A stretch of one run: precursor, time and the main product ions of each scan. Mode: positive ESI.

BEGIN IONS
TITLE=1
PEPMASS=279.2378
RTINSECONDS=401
95.0902 100
81.0746 78
109.1060 42
67.0597 30
93.0746 22
131.0901 20
79.0585 17
135.1217 15
107.0903 12
123.1206 12
149.1356 12
121.1051 12
145.1048 10
133.1056 9
END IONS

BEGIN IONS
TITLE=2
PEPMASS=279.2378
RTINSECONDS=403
95.0900 100
81.0749 87
67.0595 37
109.1056 33
93.0747 23
79.0599 20
107.0896 16
135.1213 14
121.1049 13
131.0891 12
149.1363 8
91.0598 8
105.0745 8
133.1043 8
END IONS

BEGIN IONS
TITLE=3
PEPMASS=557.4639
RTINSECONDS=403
557.4575 100
539.4483 11
521.4366 11
161.1368 8
175.1516 8
279.2346 8
119.0895 7
317.2490 7
303.2353 6
131.0899 6
145.1051 5
540.4498 5
147.1203 5
189.1681 4
END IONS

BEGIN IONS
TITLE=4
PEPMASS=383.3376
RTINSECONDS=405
145.1046 100
157.1048 97
159.1207 71
147.1204 60
133.1051 54
365.3212 46
161.1354 43
131.0893 37
213.1662 37
107.0896 37
173.1357 36
109.1050 31
149.1364 31
121.1049 30
END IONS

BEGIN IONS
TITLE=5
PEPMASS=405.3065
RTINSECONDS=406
309.2592 100
145.1049 59
355.2645 57
337.2531 34
310.2628 30
369.2808 25
215.1824 24
149.1358 24
199.1510 22
147.1199 21
201.1666 18
213.1665 17
356.2686 16
159.1211 14
END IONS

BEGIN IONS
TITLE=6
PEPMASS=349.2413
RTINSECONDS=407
123.0481 100
347.2574 91
347.2259 71
161.0994 49
151.0405 49
239.1283 47
257.1213 47
133.1032 46
329.2024 45
335.1895 45
149.1344 43
END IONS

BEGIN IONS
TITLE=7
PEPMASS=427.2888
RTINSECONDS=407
427.2828 100
149.0996 44
189.1308 17
203.1464 7
175.1143 6
150.1036 5
161.1348 3
121.1034 3
147.1203 3
109.1049 3
190.1336 2
85.0333 2
424.3376 2
133.1045 2
END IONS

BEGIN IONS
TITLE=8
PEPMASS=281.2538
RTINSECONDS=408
95.0899 100
81.0749 83
109.1063 52
121.1056 45
107.0902 42
133.1049 34
135.1198 34
93.0745 34
83.0909 32
105.0747 32
97.1055 28
119.0897 28
79.0591 26
147.1198 24
END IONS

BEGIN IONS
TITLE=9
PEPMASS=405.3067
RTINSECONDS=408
309.2599 100
355.2650 61
145.1050 59
310.2645 28
337.2555 26
149.1366 26
159.1208 25
215.1818 24
199.1515 24
201.1668 21
369.2796 20
161.1360 15
213.1664 14
356.2669 14
END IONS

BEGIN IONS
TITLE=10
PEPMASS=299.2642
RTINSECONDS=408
95.0901 100
109.1057 68
81.0748 65
133.1056 54
147.1205 53
121.1046 51
135.1212 49
107.0897 46
93.0747 45
83.0902 45
97.1055 43
119.0895 38
105.0741 35
149.1363 34
END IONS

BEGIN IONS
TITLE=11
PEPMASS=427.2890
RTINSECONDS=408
427.2838 100
149.1003 60
189.1302 22
175.1152 11
203.1463 8
355.2173 6
150.1035 6
107.0907 4
135.1243 4
191.1079 4
95.0917 3
425.3440 3
145.1050 3
159.1212 3
END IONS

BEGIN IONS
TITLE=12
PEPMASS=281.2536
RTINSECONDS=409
95.0899 100
81.0748 78
109.1050 60
121.1050 53
147.1204 44
83.0906 43
107.0902 43
133.1044 40
93.0741 40
119.0898 38
105.0738 35
97.1056 34
135.1206 29
161.1358 29
END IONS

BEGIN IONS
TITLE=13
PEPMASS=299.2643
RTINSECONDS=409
95.0900 100
109.1056 71
81.0750 65
133.1051 53
121.1051 49
107.0896 48
83.0904 47
135.1206 42
147.1210 40
93.0744 40
97.1055 38
119.0896 36
149.1363 30
123.1213 26
END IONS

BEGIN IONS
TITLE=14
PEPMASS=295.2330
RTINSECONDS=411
151.1156 100
179.1467 97
93.0745 65
95.0899 50
135.1207 43
107.0897 40
161.1363 36
109.1054 34
91.0589 34
81.0747 33
119.0895 31
79.0594 31
105.0744 28
277.2189 25
END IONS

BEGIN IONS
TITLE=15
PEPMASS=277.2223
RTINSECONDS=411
93.0747 100
107.0902 45
135.1207 43
91.0592 40
151.1155 39
121.1058 34
79.0593 31
81.0743 29
277.2197 28
105.0745 27
95.0899 26
179.1468 24
95.0532 24
109.1053 23
END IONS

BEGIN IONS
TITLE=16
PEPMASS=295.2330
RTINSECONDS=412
151.1157 100
179.1468 92
93.0745 74
95.0899 48
135.1209 41
91.0590 39
107.0901 38
109.1056 37
81.0749 37
161.1360 36
79.0592 36
119.0896 33
133.1046 32
105.0739 31
END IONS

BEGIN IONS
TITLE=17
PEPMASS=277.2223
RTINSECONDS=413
93.0745 100
135.1212 82
107.0897 79
91.0583 60
121.1055 58
95.0894 57
81.0757 57
151.1155 51
105.0751 50
79.0588 48
277.2192 30
179.1477 29
133.1058 29
119.0906 29
END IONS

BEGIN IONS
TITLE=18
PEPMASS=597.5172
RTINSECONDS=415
263.2400 100
245.2295 55
281.2505 50
97.1057 23
111.1211 21
264.2436 21
179.1469 16
165.1312 16
193.1622 16
83.0905 14
161.1364 14
149.1364 13
151.1154 13
175.1520 13
END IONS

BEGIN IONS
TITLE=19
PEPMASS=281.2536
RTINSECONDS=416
95.0901 100
133.1050 65
81.0750 64
109.1054 61
147.1207 54
119.0897 53
83.0902 52
97.1057 43
105.0745 43
107.0898 40
93.0742 40
161.1370 34
121.1055 34
69.0757 33
END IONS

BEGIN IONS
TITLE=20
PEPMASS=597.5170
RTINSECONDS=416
263.2402 100
245.2297 56
281.2505 48
97.1057 27
111.1210 23
264.2430 21
179.1466 18
165.1312 17
83.0905 17
175.1516 15
193.1624 15
151.1155 15
161.1363 14
125.1364 14
END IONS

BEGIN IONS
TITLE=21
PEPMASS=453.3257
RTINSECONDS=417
453.3205 100
115.0410 11
165.0944 5
361.2727 4
135.1201 2
149.1379 1
231.1401 1
107.0892 1
175.1532 1
173.1356 1
145.1042 1
451.2708 1
133.1040 1
201.1686 1
END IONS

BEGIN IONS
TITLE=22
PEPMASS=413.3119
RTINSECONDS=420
137.0634 100
177.0951 50
191.1105 37
135.1203 30
163.0808 19
133.1073 17
123.0496 17
163.1532 17
277.2183 15
81.0766 14
138.0673 13
123.1210 13
118.0908 12
355.2191 12
END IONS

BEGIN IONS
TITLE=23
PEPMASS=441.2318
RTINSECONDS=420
441.2264 100
149.0998 26
189.1296 17
144.0845 10
165.0928 9
161.1349 7
133.1039 7
175.1165 6
149.1345 4
95.0886 4
109.1054 4
135.1169 4
119.0890 3
337.2064 3
END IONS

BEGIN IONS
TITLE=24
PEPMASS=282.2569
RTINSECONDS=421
95.0901 100
109.1055 67
133.1045 49
147.1206 45
81.0749 44
97.1059 44
119.0905 41
83.0909 40
161.1361 39
107.0899 38
93.0747 32
105.0744 32
121.1052 31
135.1215 28
END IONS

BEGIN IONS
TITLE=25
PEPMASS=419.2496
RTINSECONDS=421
197.0845 100
235.1007 15
123.1205 13
95.0893 13
231.1052 12
133.1049 12
135.1216 11
161.1366 11
399.3311 11
121.1051 10
181.0893 9
147.1213 9
198.0874 9
217.0879 9
END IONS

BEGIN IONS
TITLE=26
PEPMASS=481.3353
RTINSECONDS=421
481.3295 100
224.0928 8
317.2484 4
184.0755 3
149.0985 3
165.0951 3
445.2779 3
104.1092 2
479.2882 2
81.0762 2
125.0031 2
280.1552 2
240.0992 2
355.2185 2
END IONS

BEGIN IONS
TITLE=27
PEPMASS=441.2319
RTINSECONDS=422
441.2272 100
149.0995 52
165.0960 36
189.1308 23
173.1346 14
121.1038 14
147.1212 13
107.0902 12
135.1211 11
133.1042 10
109.1046 10
144.0836 10
159.1204 9
355.2167 9
END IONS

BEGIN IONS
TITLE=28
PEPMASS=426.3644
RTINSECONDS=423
85.0326 100
371.3003 33
367.2849 19
135.1234 19
121.1045 16
93.0734 15
149.1385 14
132.1056 14
144.1055 13
95.0905 12
159.1215 12
109.1073 12
133.1047 11
165.0948 10
END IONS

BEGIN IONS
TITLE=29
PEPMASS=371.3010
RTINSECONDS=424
371.2961 100
149.1360 52
161.1363 50
135.1209 49
147.1207 48
215.1831 48
133.1050 46
121.1052 42
109.1058 34
95.0900 33
119.0895 31
107.0895 30
187.1516 30
175.1517 28
END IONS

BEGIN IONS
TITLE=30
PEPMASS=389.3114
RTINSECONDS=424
371.2970 100
147.1206 48
135.1207 45
149.1363 39
215.1826 37
161.1361 36
133.1050 33
109.1051 28
121.1053 26
201.1667 26
175.1516 26
95.0894 25
107.0901 23
372.2994 22
END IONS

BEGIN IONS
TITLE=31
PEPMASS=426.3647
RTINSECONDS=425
371.2967 100
372.3002 24
85.0336 24
147.1193 19
135.1213 18
215.1823 17
95.0910 17
109.1056 16
107.0897 16
121.1052 16
201.1653 15
339.2710 15
161.1370 15
151.0786 15
END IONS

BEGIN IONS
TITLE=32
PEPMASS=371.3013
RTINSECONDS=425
147.1205 100
135.1207 98
215.1832 93
133.1050 90
107.0903 87
161.1359 85
149.1363 81
121.1052 67
109.1061 62
119.0898 62
175.1519 59
187.1514 58
95.0898 57
201.1678 52
END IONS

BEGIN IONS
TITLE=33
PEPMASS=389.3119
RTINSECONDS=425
371.2964 100
135.1207 58
147.1209 55
161.1360 46
215.1827 44
149.1369 44
133.1054 41
175.1514 39
121.1053 39
107.0897 32
163.1527 29
201.1668 28
109.1056 27
119.0899 26
END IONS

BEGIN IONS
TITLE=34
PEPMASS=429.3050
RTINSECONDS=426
429.2995 100
85.0329 20
175.1156 19
135.1211 16
132.1062 14
95.0901 14
426.3621 14
135.0843 13
427.3614 12
271.2075 11
147.1208 9
273.2234 8
109.1050 8
107.0911 8
END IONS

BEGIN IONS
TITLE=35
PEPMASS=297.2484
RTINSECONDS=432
183.1420 100
95.0899 65
109.1055 51
135.1212 44
81.0761 44
93.0744 44
79.0604 39
107.0899 37
121.1040 32
169.1615 32
119.0892 31
97.0699 29
251.2374 29
133.1055 24
END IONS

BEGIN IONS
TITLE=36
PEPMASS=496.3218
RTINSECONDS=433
496.3156 100
155.0143 25
98.9881 12
87.0493 5
494.3536 4
467.8078 4
116.0754 3
124.0408 3
81.0748 2
131.0895 2
159.1225 2
229.0527 2
161.1332 2
125.0983 2
END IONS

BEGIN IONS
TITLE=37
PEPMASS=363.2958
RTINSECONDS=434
123.0485 100
163.0790 33
137.0651 22
149.0650 18
124.0493 6
95.0910 5
345.2838 4
107.0888 4
151.0793 4
164.0747 3
END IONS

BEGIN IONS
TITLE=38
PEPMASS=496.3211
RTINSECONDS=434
496.3139 100
155.0139 30
98.9892 11
467.3112 5
109.1067 4
493.3323 3
389.2184 3
479.3442 3
184.0777 3
331.1744 3
493.3008 3
135.1232 3
494.3351 3
467.8141 3
END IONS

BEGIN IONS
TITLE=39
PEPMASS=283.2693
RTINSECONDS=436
135.1203 100
121.1050 93
107.0896 87
95.0898 80
149.1363 76
83.0904 76
93.0743 72
97.1056 65
281.2499 64
97.0691 56
109.1051 49
81.0749 49
69.0750 44
163.1520 42
END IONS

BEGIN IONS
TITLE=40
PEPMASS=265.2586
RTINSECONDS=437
135.1199 100
95.0900 92
81.0746 85
121.1056 76
107.0901 71
109.1049 70
149.1369 69
93.0749 68
83.0903 48
247.2443 46
97.1054 45
79.0594 37
69.0758 34
97.0698 33
END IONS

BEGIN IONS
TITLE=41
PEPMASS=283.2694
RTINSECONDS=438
135.1208 100
121.1053 93
107.0900 81
83.0904 79
93.0744 79
95.0901 76
97.1059 66
149.1365 63
97.0690 57
81.0748 54
109.1052 43
69.0756 42
79.0593 38
163.1518 38
END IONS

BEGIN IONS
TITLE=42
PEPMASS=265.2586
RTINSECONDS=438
95.0902 100
121.1052 64
135.1205 61
107.0901 57
81.0755 56
109.1055 50
93.0749 50
247.2440 40
149.1362 39
97.1043 35
83.0901 34
97.0692 28
265.2546 27
79.0585 24
END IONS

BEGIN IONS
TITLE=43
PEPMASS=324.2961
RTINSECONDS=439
95.0901 100
306.2815 87
81.0749 68
109.1055 51
307.2687 35
93.0747 27
133.1049 23
67.0601 22
121.1053 22
107.0898 22
147.1206 21
123.1207 20
135.1209 20
79.0595 18
END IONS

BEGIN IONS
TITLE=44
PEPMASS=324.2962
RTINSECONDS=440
95.0903 100
81.0750 80
306.2818 76
109.1055 53
93.0743 30
67.0600 26
107.0897 23
79.0597 22
307.2698 22
133.1054 22
91.0592 21
119.0901 19
121.1057 19
147.1212 18
END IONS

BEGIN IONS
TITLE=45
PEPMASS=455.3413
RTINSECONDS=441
455.3371 100
115.0406 16
363.2876 2
364.2933 1
95.0898 1
324.2921 1
147.1200 1
116.0429 1
208.1442 1
END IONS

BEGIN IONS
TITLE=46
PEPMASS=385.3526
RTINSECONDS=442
339.2240 100
161.1369 92
121.1046 91
109.1055 90
95.0909 77
199.1419 74
173.1363 71
135.1210 67
203.1865 65
147.1193 64
149.1354 62
201.1646 61
367.3415 61
215.1840 61
END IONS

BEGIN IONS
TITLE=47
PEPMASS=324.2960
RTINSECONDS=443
186.2250 100
81.0751 93
95.0908 87
306.2828 80
109.1055 57
307.2665 32
107.0903 27
93.0739 27
67.0598 27
79.0594 26
91.0576 25
135.1221 23
123.1206 22
133.1048 22
END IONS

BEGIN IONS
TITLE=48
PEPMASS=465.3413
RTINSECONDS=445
465.3351 100
294.3188 12
165.0950 9
317.2477 8
381.2769 5
313.2138 5
427.3578 5
149.1004 4
463.3123 4
135.1218 4
189.1283 4
133.1064 4
215.1811 4
151.0774 3
END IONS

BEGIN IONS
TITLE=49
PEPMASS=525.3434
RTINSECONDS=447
184.0768 100
496.3369 48
389.2197 39
117.0965 38
226.0360 31
447.2589 30
184.0304 29
331.1758 27
487.3329 22
496.8291 22
143.0058 18
523.2953 18
383.1901 18
171.1051 17
END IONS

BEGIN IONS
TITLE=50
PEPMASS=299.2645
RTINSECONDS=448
141.1314 100
81.0751 80
95.0901 55
123.1208 52
109.1055 46
107.0906 43
71.0914 30
97.1059 24
133.1053 23
147.1207 21
67.0596 20
79.0587 19
169.1639 17
253.2565 16
END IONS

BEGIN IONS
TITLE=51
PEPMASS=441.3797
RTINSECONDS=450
163.1522 100
203.1825 76
161.1369 71
135.1207 71
175.1517 68
423.3638 63
229.1979 56
95.0905 56
133.1052 54
215.1834 54
147.1206 53
149.1369 51
189.1667 49
119.0897 49
END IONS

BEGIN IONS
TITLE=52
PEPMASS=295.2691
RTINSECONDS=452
295.2657 100
225.1878 11
95.0891 7
93.0735 5
97.0323 4
109.1061 4
147.1213 4
151.1150 4
223.1725 4
121.1053 4
226.1927 4
161.1375 4
211.1757 4
135.1178 4
END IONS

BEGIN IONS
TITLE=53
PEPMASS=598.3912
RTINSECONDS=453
562.3747 100
462.2703 86
299.2586 85
175.1353 80
117.0951 73
131.0748 52
569.3766 46
103.0439 45
562.8662 44
569.8854 39
313.2023 38
233.1774 37
87.0483 34
108.0896 33
END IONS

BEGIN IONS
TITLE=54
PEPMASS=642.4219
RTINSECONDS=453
175.1357 100
117.0962 94
99.0845 51
87.0501 49
565.3271 48
343.2245 46
157.1281 41
613.4092 37
346.2763 34
233.1752 32
613.9071 31
103.0426 26
321.2421 26
108.0877 25
END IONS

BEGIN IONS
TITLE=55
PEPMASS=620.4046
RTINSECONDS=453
321.2424 100
540.0062 36
117.0944 27
322.2469 21
175.1378 12
157.1258 9
591.3925 9
87.0490 8
558.0224 8
108.0909 8
99.0842 8
233.1814 7
103.0436 7
584.3811 7
END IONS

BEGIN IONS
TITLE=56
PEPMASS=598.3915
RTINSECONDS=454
117.0951 100
175.1372 44
462.2697 43
569.3858 43
233.1771 37
87.0491 34
108.0895 33
157.1285 31
419.2259 31
103.0442 27
361.1860 27
569.8850 26
337.2527 25
593.3544 23
END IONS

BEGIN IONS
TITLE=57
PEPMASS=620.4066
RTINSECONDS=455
321.2419 100
540.0055 32
322.2726 29
322.2493 23
175.1369 16
117.0966 14
477.9877 10
591.3925 10
475.9939 9
157.1261 9
521.2964 8
558.0223 8
233.1774 8
165.0938 8
END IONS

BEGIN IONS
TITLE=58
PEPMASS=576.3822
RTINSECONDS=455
117.0948 100
87.0493 62
175.1357 57
103.0421 45
108.0890 41
547.8746 40
157.1251 38
99.0841 35
375.2028 33
547.3672 30
540.3627 29
137.1114 27
540.8622 23
131.0755 22
END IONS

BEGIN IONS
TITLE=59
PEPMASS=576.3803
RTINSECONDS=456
117.0950 100
87.0491 79
175.1371 62
547.3683 56
157.1257 50
99.0862 42
108.0897 36
375.2018 36
103.0452 33
547.8642 32
548.3701 29
276.0691 27
389.2502 22
491.2831 20
END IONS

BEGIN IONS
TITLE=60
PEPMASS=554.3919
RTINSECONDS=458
525.3525 100
117.0955 93
87.0493 76
525.8596 58
99.0850 56
108.0919 41
157.1265 39
175.1387 37
115.0804 37
411.3547 35
131.0935 27
233.1792 26
103.0414 25
81.0343 23
END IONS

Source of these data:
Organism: Mus musculus
MS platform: impact
Study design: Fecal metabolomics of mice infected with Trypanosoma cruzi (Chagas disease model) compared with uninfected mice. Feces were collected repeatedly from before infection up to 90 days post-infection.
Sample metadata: infection phase: post; treatment: Trypanosoma cruzi infection (CL+Luc); extract: 50% methanol; material: feces; method: LC-MS C18 positive ESI, maXis Impact; latitude and longitude as deposited: 32.84 N, 117.26 W; health: Chagas disease (infected); time: day 90 post-infection
